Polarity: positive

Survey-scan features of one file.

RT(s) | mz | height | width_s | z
200 | 130.005 | 5.1e0 | 10 | -
200 | 261.074 | 3.0e0 | 3 | -
201 | 604.177 | 2.5e1 | 2 | -
201 | 730.160 | 2.9e1 | 3 | -
201 | 582.256 | 3.0e0 | 4 | -
202 | 599.157 | 3.3e1 | 3 | -
202 | 158.009 | 1.7e1 | 4 | -
202 | 727.195 | 1.0e1 | 4 | -
202 | 581.138 | 1.9e1 | 4 | -
202 | 375.163 | 5.4e0 | 3 | -
203 | 114.970 | 1.6e1 | 5 | -
203 | 171.993 | 8.1e0 | 2 | -
203 | 113.020 | 3.0e0 | 4 | -
204 | 241.884 | 1.0e1 | 3 | -
204 | 140.996 | 4.1e0 | 8 | -
204 | 127.073 | 3.0e0 | 6 | -
204 | 145.935 | 1.4e1 | 4 | -
205 | 110.021 | 1.3e1 | 7 | -
205 | 339.119 | 1.6e1 | 3 | -
207 | 361.079 | 7.3e0 | 4 | -
207 | 154.992 | 1.0e1 | 3 | -
208 | 186.958 | 3.5e1 | 6 | -
208 | 433.050 | 1.1e1 | 4 | -
208 | 137.973 | 4.1e0 | 6 | -
208 | 321.162 | 3.0e0 | 4 | -
208 | 158.007 | 1.7e1 | 5 | -
208 | 169.977 | 1.0e1 | 5 | -
208 | 377.177 | 6.1e0 | 2 | -
209 | 316.221 | 2.3e1 | 2 | -
209 | 112.017 | 1.4e1 | 18 | -
210 | 117.940 | 1.1e1 | 10 | -
211 | 612.157 | 1.3e1 | 3 | -
212 | 159.962 | 1.3e1 | 5 | -
212 | 378.216 | 3.0e0 | 5 | -
212 | 145.933 | 1.7e1 | 8 | -
212 | 112.954 | 6.1e0 | 2 | -
212 | 100.011 | 5.1e0 | 7 | -
213 | 111.523 | 4.1e0 | 4 | -
213 | 111.986 | 1.2e1 | 9 | -
213 | 117.933 | 6.1e0 | 2 | -
214 | 186.960 | 3.2e1 | 4 | -
214 | 437.180 | 1.1e1 | 6 | -
215 | 100.508 | 8.1e0 | 12 | -
216 | 584.328 | 3.2e1 | 4 | -
216 | 597.137 | 2.4e1 | 3 | -
216 | 338.543 | 2.4e1 | 3 | -
216 | 112.960 | 9.7e0 | 5 | -
216 | 610.110 | 5.1e0 | 3 | -
217 | 116.973 | 4.1e0 | 6 | -
217 | 149.023 | 7.1e0 | 7 | -
218 | 436.175 | 3.4e1 | 6 | -
218 | 457.115 | 1.8e1 | 6 | -
218 | 158.002 | 1.7e1 | 12 | -
218 | 440.199 | 1.0e1 | 3 | -
218 | 437.184 | 1.0e1 | 4 | -
218 | 130.160 | 9.1e0 | 4 | -
220 | 186.961 | 3.6e1 | 10 | -
220 | 727.203 | 3.5e1 | 4 | -
220 | 112.965 | 1.2e1 | 5 | -
220 | 130.008 | 8.1e0 | 5 | -
220 | 449.110 | 3.2e1 | 4 | -
221 | 102.008 | 5.1e0 | 6 | -
221 | 100.012 | 3.0e0 | 5 | -
221 | 102.013 | 5.1e0 | 6 | -
222 | 616.254 | 2.1e1 | 3 | -
222 | 112.015 | 1.1e1 | 5 | -
224 | 115.966 | 1.3e1 | 11 | -
224 | 117.934 | 1.2e1 | 2 | -
225 | 100.510 | 1.1e1 | 9 | -
225 | 457.125 | 1.1e1 | 6 | -
225 | 141.960 | 3.4e1 | 13 | -
225 | 111.985 | 1.5e1 | 5 | -
225 | 130.011 | 7.1e0 | 5 | -
226 | 111.019 | 3.3e1 | 32 | -
226 | 145.936 | 1.3e1 | 4 | -
226 | 110.020 | 1.3e1 | 4 | -
226 | 139.991 | 6.5e0 | 5 | -
226 | 111.522 | 5.1e0 | 4 | -
227 | 265.160 | 3.8e1 | 3 | -
227 | 339.551 | 1.6e1 | 3 | -
227 | 1185.291 | 1.3e1 | 3 | -
227 | 610.621 | 1.1e1 | 3 | -
228 | 1199.236 | 1.0e1 | 2 | -
228 | 682.065 | 2.4e1 | 3 | -
228 | 619.109 | 2.0e1 | 5 | -
229 | 177.058 | 9.1e0 | 4 | -
229 | 110.019 | 8.1e0 | 6 | -
230 | 318.031 | 1.6e1 | 6 | -
230 | 339.049 | 1.2e1 | 4 | -
230 | 114.972 | 8.1e0 | 4 | -
231 | 112.017 | 1.5e1 | 4 | -
232 | 666.103 | 9.1e0 | 5 | -
232 | 600.107 | 3.9e1 | 4 | -
233 | 619.076 | 3.8e1 | 2 | -
233 | 1182.246 | 2.7e1 | 3 | -
233 | 724.085 | 9.1e0 | 5 | -
233 | 131.966 | 4.1e0 | 5 | -
233 | 158.002 | 2.0e1 | 6 | -
233 | 567.723 | 1.9e1 | 4 | -
233 | 1151.328 | 1.0e1 | 2 | -
233 | 601.617 | 7.1e0 | 3 | -
234 | 618.073 | 3.8e1 | 3 | -
234 | 100.509 | 1.0e1 | 4 | -
235 | 115.962 | 9.5e0 | 3 | -
236 | 757.206 | 2.8e1 | 5 | -
236 | 545.044 | 2.3e1 | 4 | -
236 | 126.958 | 7.1e0 | 6 | -
236 | 128.954 | 4.3e1 | 4 | -
236 | 143.036 | 4.1e0 | 4 | -
237 | 787.211 | 4.2e1 | 3 | -
237 | 516.146 | 2.1e1 | 4 | -
237 | 169.976 | 1.1e1 | 7 | -
237 | 401.137 | 7.2e0 | 4 | -
238 | 115.971 | 8.1e0 | 3 | -
238 | 110.017 | 1.3e1 | 5 | -
238 | 143.960 | 1.0e1 | 13 | -
239 | 158.006 | 2.7e1 | 6 | -
239 | 100.511 | 8.8e0 | 5 | -
240 | 111.978 | 1.5e1 | 4 | -
240 | 112.967 | 7.1e0 | 3 | -
242 | 100.508 | 1.1e1 | 2 | -
242 | 128.957 | 3.7e1 | 3 | -
242 | 155.071 | 1.6e1 | 3 | -
243 | 112.022 | 1.0e1 | 7 | -
243 | 110.020 | 9.1e0 | 3 | -
243 | 667.080 | 2.1e1 | 4 | -
243 | 574.196 | 4.5e0 | 5 | -
244 | 114.973 | 1.2e1 | 4 | -
244 | 659.089 | 2.6e1 | 4 | -
244 | 603.110 | 2.5e1 | 3 | -
244 | 620.070 | 1.4e1 | 5 | -
245 | 787.230 | 3.8e1 | 3 | -
245 | 169.980 | 8.8e0 | 4 | -
246 | 293.065 | 3.4e1 | 4 | -
246 | 481.996 | 2.0e1 | 4 | -
246 | 158.002 | 1.2e1 | 3 | -
247 | 115.965 | 8.1e0 | 6 | -
247 | 102.015 | 8.1e0 | 6 | -
248 | 151.041 | 4.3e1 | 3 | -
248 | 186.954 | 3.6e1 | 4 | -
248 | 432.095 | 8.1e0 | 3 | -
248 | 757.220 | 1.9e1 | 3 | -
248 | 112.018 | 1.4e1 | 3 | -
248 | 110.020 | 9.1e0 | 4 | -
249 | 589.616 | 1.0e1 | 3 | -
249 | 620.082 | 2.8e1 | 4 | -
250 | 665.075 | 3.4e1 | 5 | -
250 | 603.116 | 1.6e1 | 5 | -
250 | 330.552 | 3.2e1 | 4 | -
250 | 591.611 | 2.9e1 | 3 | -
250 | 111.979 | 1.2e1 | 4 | -
250 | 154.991 | 7.1e0 | 5 | -
250 | 582.170 | 5.1e0 | 3 | -
251 | 551.131 | 2.3e1 | 3 | -
251 | 171.990 | 1.1e1 | 4 | -
252 | 159.105 | 1.9e1 | 3 | -
252 | 130.004 | 1.1e1 | 5 | -
252 | 348.057 | 4.1e0 | 5 | -
252 | 186.961 | 3.4e1 | 6 | -
252 | 181.052 | 2.9e1 | 4 | -
253 | 617.156 | 1.0e1 | 4 | -
253 | 648.071 | 1.6e1 | 3 | -
254 | 757.245 | 1.3e1 | 5 | -
254 | 112.017 | 1.5e1 | 12 | -
255 | 143.961 | 1.1e1 | 7 | -
256 | 593.140 | 2.3e1 | 6 | -
256 | 145.929 | 1.7e1 | 3 | -
256 | 111.977 | 1.7e1 | 3 | -
256 | 169.974 | 1.5e1 | 3 | -
257 | 114.972 | 9.9e0 | 6 | -
257 | 651.089 | 3.3e1 | 4 | -
257 | 158.006 | 1.5e1 | 3 | -
257 | 918.365 | 9.1e0 | 3 | -
258 | 339.074 | 4.2e1 | 4 | -
258 | 518.221 | 2.3e1 | 2 | -
258 | 340.086 | 6.1e0 | 5 | -
259 | 536.210 | 2.7e1 | 6 | -
259 | 149.956 | 1.5e1 | 3 | -
259 | 117.936 | 1.0e1 | 18 | -
260 | 169.981 | 1.2e1 | 3 | -
260 | 139.977 | 6.1e0 | 4 | -
261 | 102.034 | 5.1e0 | 3 | -
261 | 110.018 | 1.3e1 | 9 | -
262 | 100.511 | 8.9e0 | 7 | -
263 | 426.026 | 2.3e1 | 3 | -
263 | 147.047 | 3.6e1 | 2 | -
263 | 779.181 | 2.6e1 | 3 | -
264 | 376.074 | 1.9e1 | 2 | -
264 | 159.962 | 1.6e1 | 5 | -
264 | 755.169 | 2.3e1 | 4 | -
264 | 842.102 | 2.1e1 | 2 | -
264 | 337.054 | 1.4e1 | 4 | -
264 | 829.157 | 9.1e0 | 5 | -
265 | 1573.385 | 3.6e1 | 2 | -
265 | 1464.273 | 2.9e1 | 2 | -
265 | 340.053 | 2.2e1 | 4 | -
265 | 464.117 | 2.0e1 | 3 | -
265 | 177.054 | 1.9e1 | 3 | -
265 | 886.149 | 1.1e1 | 3 | -
265 | 679.592 | 5.1e0 | 3 | -
266 | 117.938 | 9.1e0 | 6 | -
267 | 577.139 | 2.8e1 | 3 | -
267 | 518.220 | 1.5e1 | 4 | -
267 | 804.431 | 2.8e1 | 4 | -
267 | 155.036 | 1.1e1 | 3 | -
268 | 611.159 | 4.3e1 | 12 | -
268 | 579.171 | 3.9e1 | 4 | -
268 | 158.004 | 1.8e1 | 4 | -
268 | 804.763 | 1.6e1 | 4 | -
268 | 582.159 | 5.1e0 | 4 | -
269 | 593.144 | 2.6e1 | 4 | 1
269 | 111.984 | 1.6e1 | 7 | -
269 | 112.018 | 1.4e1 | 5 | -
269 | 496.214 | 2.6e1 | 3 | -
269 | 810.088 | 5.1e0 | 4 | -
270 | 772.210 | 1.9e1 | 4 | -
270 | 736.736 | 1.6e1 | 5 | 3
270 | 159.963 | 1.4e1 | 4 | -
270 | 536.220 | 3.0e1 | 3 | -
271 | 566.169 | 1.9e1 | 4 | -
271 | 130.008 | 8.7e0 | 8 | -
271 | 124.954 | 3.0e0 | 4 | -
271 | 100.510 | 1.4e1 | 5 | -
273 | 115.966 | 1.3e1 | 4 | -
273 | 593.165 | 3.4e1 | 3 | -
273 | 147.048 | 1.3e1 | 5 | -
273 | 701.088 | 4.1e0 | 4 | -
274 | 112.016 | 2.0e1 | 20 | -
274 | 756.329 | 1.3e1 | 7 | -
275 | 758.201 | 3.9e1 | 3 | -
275 | 579.183 | 2.0e1 | 4 | -
275 | 159.969 | 1.5e1 | 4 | -
275 | 111.525 | 5.1e0 | 6 | -
276 | 577.165 | 2.8e1 | 3 | -
277 | 363.146 | 2.3e1 | 2 | -
278 | 163.131 | 3.0e1 | 4 | -
278 | 110.020 | 1.5e1 | 12 | -
278 | 376.097 | 7.1e0 | 4 | -
278 | 370.246 | 3.0e1 | 4 | -
279 | 578.169 | 1.5e1 | 3 | -
279 | 669.161 | 4.3e1 | 2 | -
279 | 111.981 | 1.5e1 | 3 | -
279 | 156.962 | 9.1e0 | 5 | -
279 | 258.880 | 3.0e0 | 4 | -
280 | 342.149 | 3.0e1 | 3 | -
280 | 625.171 | 2.4e1 | 3 | -
280 | 126.965 | 6.1e0 | 3 | -
282 | 577.158 | 3.7e1 | 9 | -
282 | 111.986 | 1.3e1 | 3 | -
282 | 110.016 | 1.1e1 | 4 | -
282 | 111.519 | 6.1e0 | 5 | -
283 | 557.159 | 1.7e1 | 3 | -
283 | 756.341 | 6.1e0 | 3 | -
283 | 137.986 | 5.1e0 | 3 | -
284 | 236.944 | 8.1e0 | 5 | -
284 | 112.518 | 5.1e0 | 6 | -
285 | 100.509 | 1.4e1 | 4 | -
286 | 110.020 | 1.3e1 | 5 | -
286 | 341.146 | 5.1e0 | 3 | -
286 | 145.940 | 1.6e1 | 8 | -
287 | 112.955 | 8.1e0 | 7 | -
288 | 578.155 | 1.4e1 | 10 | -
289 | 114.971 | 1.5e1 | 11 | -
289 | 236.939 | 9.1e0 | 3 | -
289 | 581.144 | 6.1e0 | 4 | -
289 | 158.007 | 1.9e1 | 6 | -
289 | 171.997 | 1.5e1 | 4 | -
290 | 341.133 | 6.1e0 | 4 | -
290 | 420.085 | 8.7e0 | 5 | -
291 | 828.172 | 2.6e1 | 3 | -
291 | 165.056 | 2.5e1 | 3 | -
291 | 851.260 | 1.5e1 | 5 | -
291 | 428.072 | 3.9e1 | 3 | -
291 | 1626.355 | 2.0e1 | 4 | -
291 | 808.382 | 1.0e1 | 5 | -
292 | 833.209 | 2.3e1 | 4 | -
292 | 1569.365 | 7.1e0 | 3 | -
292 | 1542.417 | 4.3e1 | 3 | -
292 | 840.158 | 1.6e1 | 4 | -
293 | 413.070 | 3.4e1 | 4 | -
293 | 809.161 | 2.2e1 | 3 | -
293 | 565.152 | 1.4e1 | 6 | -
293 | 825.617 | 1.1e1 | 4 | -
294 | 186.959 | 3.5e1 | 3 | -
294 | 785.178 | 2.4e1 | 3 | -
294 | 154.989 | 1.0e1 | 6 | -
295 | 112.960 | 1.9e1 | 4 | -
295 | 158.003 | 1.8e1 | 13 | -
295 | 550.217 | 3.0e0 | 4 | -
295 | 851.253 | 1.2e1 | 3 | -
296 | 169.975 | 1.5e1 | 3 | -
296 | 389.125 | 6.1e0 | 4 | -
297 | 677.199 | 1.4e1 | 5 | -
297 | 579.173 | 2.8e1 | 3 | -
298 | 495.128 | 2.8e1 | 4 | -
298 | 102.013 | 9.5e0 | 4 | -
298 | 355.126 | 3.2e1 | 4 | -
298 | 130.012 | 8.1e0 | 5 | -
299 | 624.274 | 2.6e1 | 5 | -
299 | 112.965 | 1.0e1 | 5 | -
299 | 579.166 | 1.8e1 | 2 | -
299 | 140.957 | 3.0e0 | 4 | -
300 | 115.962 | 1.9e1 | 8 | -
300 | 100.509 | 1.1e1 | 11 | -
301 | 356.121 | 5.1e0 | 5 | -
301 | 332.142 | 4.1e0 | 4 | -
302 | 154.984 | 1.5e1 | 5 | -
302 | 209.158 | 2.3e1 | 3 | -
303 | 569.824 | 3.0e1 | 5 | -
303 | 331.084 | 2.1e1 | 3 | -
303 | 610.192 | 2.6e1 | 3 | -
304 | 117.965 | 8.4e0 | 5 | -
304 | 111.986 | 2.2e1 | 17 | -
305 | 599.149 | 4.1e0 | 4 | -
305 | 145.931 | 1.4e1 | 7 | -
306 | 115.970 | 1.3e1 | 3 | -
306 | 319.024 | 1.1e1 | 3 | -
307 | 627.190 | 1.9e1 | 4 | -
307 | 110.019 | 1.6e1 | 21 | -
307 | 677.116 | 4.1e0 | 3 | -
307 | 351.071 | 3.3e1 | 3 | -
307 | 794.129 | 1.6e1 | 4 | -
307 | 126.954 | 7.1e0 | 5 | -
308 | 154.987 | 1.7e1 | 7 | -
308 | 139.989 | 1.2e1 | 9 | -
310 | 788.207 | 1.6e1 | 5 | -
310 | 158.007 | 2.1e1 | 10 | -
310 | 656.210 | 6.1e0 | 4 | -
311 | 112.514 | 3.0e0 | 4 | -
311 | 336.180 | 1.2e1 | 4 | -
311 | 303.891 | 9.1e0 | 6 | -
311 | 102.014 | 8.5e0 | 4 | -
312 | 130.010 | 1.3e1 | 3 | -
312 | 112.017 | 2.7e1 | 9 | -
312 | 467.049 | 3.0e0 | 4 | -
313 | 160.969 | 6.1e0 | 5 | -
313 | 127.039 | 3.0e0 | 3 | -
313 | 145.933 | 1.2e1 | 6 | -
314 | 778.258 | 1.9e1 | 3 | -
314 | 762.264 | 1.4e1 | 4 | -
314 | 158.002 | 1.8e1 | 5 | -
314 | 123.047 | 1.8e1 | 3 | -
315 | 111.983 | 2.1e1 | 21 | -
315 | 105.032 | 2.0e1 | 4 | -
315 | 114.972 | 1.0e1 | 13 | -
317 | 497.150 | 3.3e1 | 3 | -
317 | 766.297 | 1.3e1 | 2 | -
317 | 112.962 | 1.3e1 | 10 | -
317 | 154.981 | 1.1e1 | 6 | -
317 | 114.970 | 1.1e1 | 5 | -
317 | 741.233 | 7.1e0 | 5 | -
317 | 142.961 | 6.7e0 | 4 | -
318 | 494.624 | 2.8e1 | 3 | -
318 | 1009.206 | 2.0e1 | 4 | -
318 | 509.142 | 1.2e1 | 3 | -
318 | 714.232 | 7.1e0 | 5 | -
318 | 524.252 | 6.1e0 | 5 | -
318 | 141.961 | 3.7e1 | 13 | -
318 | 1530.287 | 2.7e1 | 3 | -
319 | 171.996 | 1.4e1 | 3 | -
319 | 145.926 | 1.3e1 | 5 | -
319 | 634.089 | 1.2e1 | 4 | -
320 | 186.957 | 4.2e1 | 4 | -
320 | 172.004 | 1.3e1 | 7 | -
320 | 241.890 | 9.1e0 | 5 | -
320 | 821.216 | 8.1e0 | 4 | -
321 | 845.216 | 2.0e1 | 2 | -
322 | 351.069 | 1.6e1 | 4 | -
322 | 141.964 | 3.8e1 | 4 | -
322 | 154.995 | 1.6e1 | 5 | -
323 | 520.238 | 2.9e1 | 4 | -
323 | 115.970 | 1.2e1 | 12 | -
324 | 159.964 | 1.7e1 | 4 | -
324 | 143.961 | 8.1e0 | 7 | -
324 | 112.959 | 1.2e1 | 6 | -
324 | 449.102 | 8.1e0 | 4 | -
325 | 171.993 | 1.5e1 | 6 | -
325 | 100.509 | 2.0e1 | 13 | -
325 | 114.968 | 1.5e1 | 6 | -
326 | 110.019 | 1.9e1 | 4 | -
326 | 149.019 | 8.7e0 | 4 | -
327 | 126.962 | 5.1e0 | 4 | -
328 | 158.003 | 2.0e1 | 12 | -
329 | 154.984 | 1.7e1 | 4 | -
329 | 102.017 | 1.2e1 | 3 | -
329 | 113.018 | 7.2e0 | 4 | -
330 | 145.931 | 1.5e1 | 14 | -
330 | 741.202 | 1.4e1 | 4 | -
331 | 671.195 | 2.5e1 | 4 | -
331 | 788.130 | 9.1e0 | 4 | -
332 | 771.226 | 1.8e1 | 6 | -
332 | 736.222 | 1.0e1 | 3 | -
332 | 102.009 | 6.1e0 | 4 | -
332 | 759.194 | 2.6e1 | 3 | -
333 | 115.967 | 1.6e1 | 6 | -
333 | 156.968 | 1.3e1 | 12 | -
333 | 141.963 | 3.7e1 | 8 | -
334 | 317.240 | 1.1e1 | 4 | -
335 | 143.962 | 1.1e1 | 5 | -
335 | 102.023 | 5.8e0 | 5 | -
